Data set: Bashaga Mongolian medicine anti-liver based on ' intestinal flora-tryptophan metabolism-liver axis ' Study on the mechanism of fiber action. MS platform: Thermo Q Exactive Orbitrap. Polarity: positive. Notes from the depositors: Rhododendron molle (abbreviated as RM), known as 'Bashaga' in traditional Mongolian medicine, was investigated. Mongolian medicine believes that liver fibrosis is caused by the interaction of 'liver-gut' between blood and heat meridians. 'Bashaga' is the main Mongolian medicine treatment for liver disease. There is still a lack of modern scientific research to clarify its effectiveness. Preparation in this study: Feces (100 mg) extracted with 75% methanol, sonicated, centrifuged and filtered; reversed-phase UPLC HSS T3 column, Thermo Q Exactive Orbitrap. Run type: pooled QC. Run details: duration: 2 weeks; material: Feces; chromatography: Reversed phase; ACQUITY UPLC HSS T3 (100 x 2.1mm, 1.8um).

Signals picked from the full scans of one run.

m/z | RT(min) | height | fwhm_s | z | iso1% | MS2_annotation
130.9667 | 0.83 | 2.9e6 | 9 | - | - |
128.0195 | 0.97 | 5.2e8 | 10 | 1 | 3 |
110.0091 | 0.97 | 3.1e8 | 10 | 1 | 3 |
241.9997 | 0.97 | 1.2e8 | 8 | 1 | 25 |
151.0354 | 0.97 | 1.0e8 | 10 | 1 | 4 |
129.0203 | 0.97 | 6.6e7 | 10 | 1 | 8 |
100.0249 | 0.97 | 4.0e7 | 10 | 1 | 3 |
111.0099 | 0.97 | 3.7e7 | 10 | 1 | 6 |
146.0300 | 0.97 | 3.7e7 | 10 | 1 | 2 |
125.9866 | 0.97 | 3.1e7 | 8 | 1 | 3 |
123.0406 | 0.97 | 2.1e7 | 8 | 1 | 5 |
223.9891 | 0.97 | 2.0e7 | 8 | 1 | 25 |
152.0362 | 0.97 | 1.3e7 | 8 | 1 | 11 |
146.1653 | 0.97 | 1.1e7 | 10 | 1 | 7 |
118.0353 | 0.97 | 9.0e6 | 8 | 1 | 10 |
265.0156 | 0.97 | 8.0e6 | 8 | 1 | 20 |
257.9772 | 0.97 | 7.4e6 | 8 | - | - |
101.0257 | 0.97 | 6.1e6 | 10 | - | - |
132.9983 | 0.97 | 6.0e6 | 10 | 1 | 14 |
169.0460 | 0.97 | 5.9e6 | 10 | 1 | 14 |
102.9708 | 0.97 | 5.9e6 | 10 | - | - |
239.9667 | 0.97 | 5.9e6 | 8 | - | - |
107.0013 | 0.97 | 5.6e6 | 10 | - | - |
255.9389 | 0.97 | 4.9e6 | 10 | 1 | 18 |
147.0307 | 0.97 | 4.9e6 | 10 | 1 | 6 |
106.0045 | 0.97 | 4.7e6 | 8 | - | - |
287.9593 | 0.97 | 4.4e6 | 8 | - | - |
268.9478 | 0.97 | 3.7e6 | 10 | - | - |
141.0510 | 0.97 | 3.3e6 | 8 | - | - |
147.0252 | 0.97 | 3.3e6 | 10 | - | - |
273.9494 | 0.97 | 2.9e6 | 10 | 1 | 17 |
124.0414 | 0.97 | 2.8e6 | 6 | - | - |
250.9334 | 0.97 | 2.8e6 | 10 | 1 | 19 |
261.0055 | 0.97 | 2.6e6 | 8 | - | - |
114.9880 | 0.97 | 2.5e6 | 10 | 1 | 10 |
218.9838 | 1.00 | 1.6e8 | 8 | 1 | 24 |
200.9732 | 1.00 | 4.4e7 | 8 | 1 | 22 |
216.9508 | 1.00 | 2.8e7 | 8 | 1 | 13 |
234.9613 | 1.00 | 1.7e7 | 10 | 1 | 14 |
286.9585 | 1.00 | 1.0e7 | 10 | - | - |
400.9391 | 1.00 | 6.5e6 | 8 | - | - |
232.9231 | 1.00 | 5.8e6 | 10 | 1 | 15 |
198.9402 | 1.00 | 5.6e6 | 8 | - | - |
401.9401 | 1.00 | 3.9e6 | 8 | - | - |
190.9888 | 1.00 | 3.9e6 | 10 | 1 | 21 |
182.9623 | 1.00 | 3.5e6 | 10 | - | - |
288.9556 | 1.00 | 3.4e6 | 8 | 1 | 29 |
402.9362 | 1.00 | 3.2e6 | 8 | - | - |
222.9788 | 1.00 | 3.0e6 | 10 | - | - |
123.0142 | 1.00 | 3.0e6 | 10 | - | - |
156.0143 | 1.00 | 2.7e6 | 10 | - | - |
302.9362 | 1.00 | 2.6e6 | 8 | - | - |
147.1130 | 1.04 | 2.1e7 | 11 | 1 | 7 |
130.0865 | 1.04 | 1.2e7 | 17 | 1 | 8 |
123.0409 | 1.04 | 6.8e6 | 10 | 1 | 14 |
188.1760 | 1.11 | 1.2e7 | 10 | 1 | 10 | C9H22N3O+
189.1600 | 1.11 | 9.9e6 | 11 | 1 | 9 | Nepsilon,nepsilon,nepsilon-trimethyllysine, C9H20N2O2 [M+H]+
209.1287 | 1.11 | 7.2e6 | 8 | 1 | 11 | C11H17N2O2+
156.0771 | 1.11 | 3.3e6 | 15 | - | - | histidine, C6H9N3O2 [M+H]+
171.1495 | 1.11 | 2.9e6 | 11 | - | - | C9H19N2O+
175.1193 | 1.18 | 1.3e7 | 12 | 1 | 6 | Arginine, C6H14N4O2 [M+H]+
203.0528 | 1.21 | 3.0e7 | 8 | 1 | 6 |
219.0268 | 1.21 | 1.8e7 | 8 | - | - |
164.1284 | 1.21 | 1.0e7 | 10 | 1 | 7 |
147.0766 | 1.21 | 4.7e6 | 10 | - | - |
249.0457 | 1.21 | 3.6e6 | 8 | - | - |
134.1178 | 1.21 | 3.1e6 | 10 | - | - |
189.1349 | 1.21 | 3.0e6 | 10 | - | - |
167.0739 | 1.21 | 2.5e6 | 10 | - | - |
187.1444 | 1.21 | 2.5e6 | 10 | - | - |
148.0606 | 1.25 | 6.3e7 | 10 | 1 | 6 | C5H9NO4 [M+H]+
130.0502 | 1.25 | 2.5e7 | 10 | 1 | 5 |
381.0795 | 1.25 | 1.5e7 | 12 | 1 | 12 |
120.0659 | 1.25 | 1.3e7 | 10 | 1 | 5 | C4H10NO3+
451.0303 | 1.25 | 8.7e6 | 8 | - | - |
132.1134 | 1.25 | 8.6e6 | 8 | - | - |
319.1614 | 1.25 | 8.4e6 | 10 | 1 | 11 |
280.9956 | 1.25 | 7.2e6 | 12 | 1 | 6 |
206.1025 | 1.25 | 4.9e6 | 12 | - | - |
270.9668 | 1.25 | 4.9e6 | 8 | - | - |
102.0555 | 1.25 | 4.2e6 | 8 | - | - |
198.0974 | 1.25 | 4.0e6 | 12 | - | - |
198.0852 | 1.25 | 3.9e6 | 8 | - | - |
205.1549 | 1.25 | 3.8e6 | 10 | - | - |
294.0033 | 1.25 | 3.8e6 | 10 | - | - |
169.0974 | 1.25 | 3.5e6 | 8 | - | - |
289.1508 | 1.25 | 3.4e6 | 8 | - | - |
399.1446 | 1.25 | 3.3e6 | 8 | - | - |
298.0622 | 1.25 | 3.1e6 | 6 | - | - |
231.1454 | 1.25 | 3.0e6 | 6 | - | - |
152.0708 | 1.25 | 3.0e6 | 8 | - | - |
159.0766 | 1.28 | 4.2e7 | 10 | 1 | 6 | C6H11N2O3+
176.1032 | 1.28 | 3.9e7 | 10 | 1 | 6 | Citrulline, C6H13N3O3 [M+H]+
137.0711 | 1.28 | 2.0e7 | 8 | 1 | 7 | 1-Methylnicotinamide, C7H9N2O [M]+
115.0870 | 1.28 | 6.7e6 | 8 | - | - |
174.9691 | 1.28 | 5.2e6 | 12 | - | - |
164.0920 | 1.28 | 3.4e6 | 10 | - | - |
112.0510 | 1.31 | 5.9e7 | 6 | - | - | Cytosine, C4H5N3O [M+H]+
246.1814 | 1.31 | 3.9e7 | 10 | 1 | 12 |
265.1119 | 1.31 | 2.8e7 | 6 | - | - | Thiamine, C12H17N4OS [M]+
162.1126 | 1.31 | 2.5e7 | 8 | 1 | 7 | C7H16NO3+
122.0716 | 1.31 | 1.2e7 | 6 | - | - | C6H8N3+
148.0969 | 1.31 | 7.9e6 | 10 | - | - |
144.0480 | 1.31 | 6.9e6 | 10 | - | - |
160.0970 | 1.31 | 6.7e6 | 10 | - | - |
176.1283 | 1.31 | 5.8e6 | 6 | - | - |
202.1916 | 1.31 | 4.9e6 | 8 | - | - |
202.0712 | 1.31 | 4.4e6 | 8 | - | - |
244.1657 | 1.31 | 3.9e6 | 12 | - | - |
114.0666 | 1.31 | 3.6e6 | 14 | - | - |
175.1079 | 1.31 | 3.6e6 | 15 | 1 | 10 |
265.0008 | 1.31 | 3.5e6 | 8 | - | - |
242.1136 | 1.31 | 3.3e6 | 10 | - | - | C10H16N3O4+
244.0793 | 1.31 | 3.1e6 | 8 | - | - |
295.0115 | 1.31 | 2.8e6 | 10 | - | - |
263.9929 | 1.31 | 2.8e6 | 6 | - | - |
173.0423 | 1.31 | 2.7e6 | 10 | - | - |
260.0533 | 1.31 | 2.7e6 | 8 | - | - |
186.9690 | 1.31 | 2.4e6 | 12 | - | - |
225.1235 | 1.35 | 8.7e6 | 10 | - | - | C11H17N2O3+
365.1056 | 1.35 | 6.3e6 | 10 | 1 | 14 |
250.9850 | 1.35 | 5.9e6 | 12 | 1 | 5 |
289.0568 | 1.35 | 4.0e6 | 8 | 2 | 25 |
274.0515 | 1.35 | 3.2e6 | 8 | 1 | 18 |
192.9796 | 1.35 | 2.9e6 | 8 | - | - |
132.1022 | 1.38 | 1.2e8 | 8 | 1 | 6 | C6H14NO2+
118.0866 | 1.38 | 2.4e7 | 12 | 1 | 6 |
204.0869 | 1.38 | 2.4e7 | 16 | 1 | 7 | C8H14NO5+
360.1501 | 1.38 | 1.1e7 | 8 | 1 | 13 |
186.0763 | 1.38 | 9.9e6 | 10 | 1 | 8 |
325.1130 | 1.38 | 9.0e6 | 10 | 1 | 14 |
222.0974 | 1.38 | 6.7e6 | 10 | - | - |
370.0832 | 1.38 | 5.0e6 | 8 | - | - |
144.0657 | 1.38 | 4.7e6 | 12 | - | - |
175.0716 | 1.38 | 4.6e6 | 10 | - | - |
145.0497 | 1.38 | 4.5e6 | 16 | - | - |
274.0922 | 1.38 | 4.2e6 | 8 | - | - |
443.0484 | 1.38 | 3.8e6 | 15 | - | - |
310.1133 | 1.38 | 3.5e6 | 8 | - | - |
168.0657 | 1.38 | 3.2e6 | 10 | - | - |
127.0393 | 1.38 | 2.7e6 | 16 | - | - |
163.0602 | 1.38 | 2.7e6 | 16 | - | - |
116.0710 | 1.42 | 5.6e7 | 8 | 1 | 6 |
138.0551 | 1.42 | 2.2e7 | 10 | 1 | 8 | C7H8NO2+
276.1192 | 1.42 | 3.9e6 | 10 | - | - |
148.1334 | 1.45 | 4.6e8 | 8 | 1 | 8 | C7H18NO2+
141.0660 | 1.45 | 3.2e7 | 11 | - | - |
151.6257 | 1.45 | 1.8e7 | 11 | - | - |
144.1021 | 1.45 | 1.1e7 | 11 | - | - |
176.0920 | 1.45 | 5.8e6 | 10 | 1 | 9 | C7H14NO4+
212.1031 | 1.45 | 5.6e6 | 8 | 1 | 6 |
189.1235 | 1.45 | 5.2e6 | 8 | - | - |
203.1505 | 1.45 | 3.8e6 | 8 | - | - |
266.1599 | 1.45 | 3.1e6 | 13 | - | - |
190.1076 | 1.45 | 3.0e6 | 21 | - | - |
202.0824 | 1.45 | 3.0e6 | 8 | - | - |
245.1133 | 1.45 | 2.9e6 | 8 | - | - |
219.0977 | 1.45 | 2.7e6 | 8 | - | - |
246.1086 | 1.45 | 2.4e6 | 8 | - | - |
184.0719 | 1.49 | 2.4e6 | 15 | - | - |
128.9511 | 1.60 | 2.9e6 | 35 | - | - |
118.0867 | 1.89 | 2.5e7 | 18 | 1 | 6 |
132.1022 | 1.96 | 3.9e6 | 11 | 1 | 6 |
136.0620 | 2.00 | 1.1e8 | 11 | 1 | 5 | Adenine, C5H5N5 [M+H]+
152.0568 | 2.00 | 1.4e7 | 6 | 1 | 5 | C5H6N5O+
141.0660 | 2.00 | 8.3e6 | 9 | 1 | 5 |
186.0875 | 2.00 | 5.7e6 | 11 | 1 | 8 | C7H12N3O3+
160.1334 | 2.00 | 4.8e6 | 11 | 1 | 7 |
130.0865 | 2.00 | 3.6e6 | 13 | - | - | C6H12NO2+
123.0556 | 2.00 | 3.0e6 | 11 | 1 | 8 | C6H7N2O+
113.0350 | 2.03 | 2.7e7 | 11 | 1 | 4 | Uracil, C4H4N2O2 [M+H]+
290.1347 | 2.03 | 6.7e6 | 13 | 1 | 11 | C11H20N3O6+
264.1443 | 2.03 | 4.7e6 | 13 | 1 | 13 |
212.9595 | 2.03 | 4.3e6 | 9 | - | - |
238.1551 | 2.03 | 3.8e6 | 13 | 1 | 13 | C12H20N3O2+
246.1337 | 2.07 | 4.5e6 | 13 | 1 | 12 | C11H20NO5+
137.0711 | 2.07 | 4.2e6 | 11 | 1 | 8 |
155.0816 | 2.10 | 1.1e7 | 13 | 1 | 7 | C7H11N2O2+
124.0396 | 2.14 | 1.2e8 | 9 | 1 | 7 | C6H6NO2+
139.0503 | 2.14 | 2.3e7 | 11 | 1 | 6 | Urocanic acid, C6H6N2O2 [M+H]+
112.0510 | 2.18 | 3.3e6 | 17 | 1 | 5 |
141.9588 | 2.28 | 6.2e7 | 17 | 1 | 3 |
159.9693 | 2.28 | 2.9e7 | 15 | 1 | 3 |
113.9641 | 2.28 | 2.8e7 | 31 | 1 | 2 |
182.9854 | 2.28 | 1.1e7 | 19 | - | - |
131.9745 | 2.28 | 4.5e6 | 38 | - | - |
139.9634 | 2.28 | 4.0e6 | 17 | - | - |
128.9510 | 2.28 | 3.1e6 | 31 | - | - |
155.9746 | 2.28 | 3.0e6 | 12 | 1 | 4 |
158.9615 | 2.28 | 2.7e6 | 25 | - | - |
137.0460 | 2.35 | 2.1e8 | 6 | 1 | 5 |
153.0409 | 2.35 | 8.2e7 | 6 | 1 | 5 |
160.1334 | 2.35 | 3.5e7 | 10 | - | - |
170.0814 | 2.35 | 1.6e7 | 8 | 1 | 8 | pyridoxine, C8H11NO3 [M+H]+
166.0726 | 2.35 | 1.3e7 | 6 | - | - | C6H8N5O+
176.1284 | 2.35 | 1.2e7 | 8 | - | - |
260.1243 | 2.35 | 8.0e6 | 8 | 1 | 11 |
299.1603 | 2.35 | 7.9e6 | 8 | - | - |
259.1291 | 2.35 | 7.9e6 | 10 | 1 | 11 |
192.1597 | 2.35 | 7.9e6 | 6 | - | - |
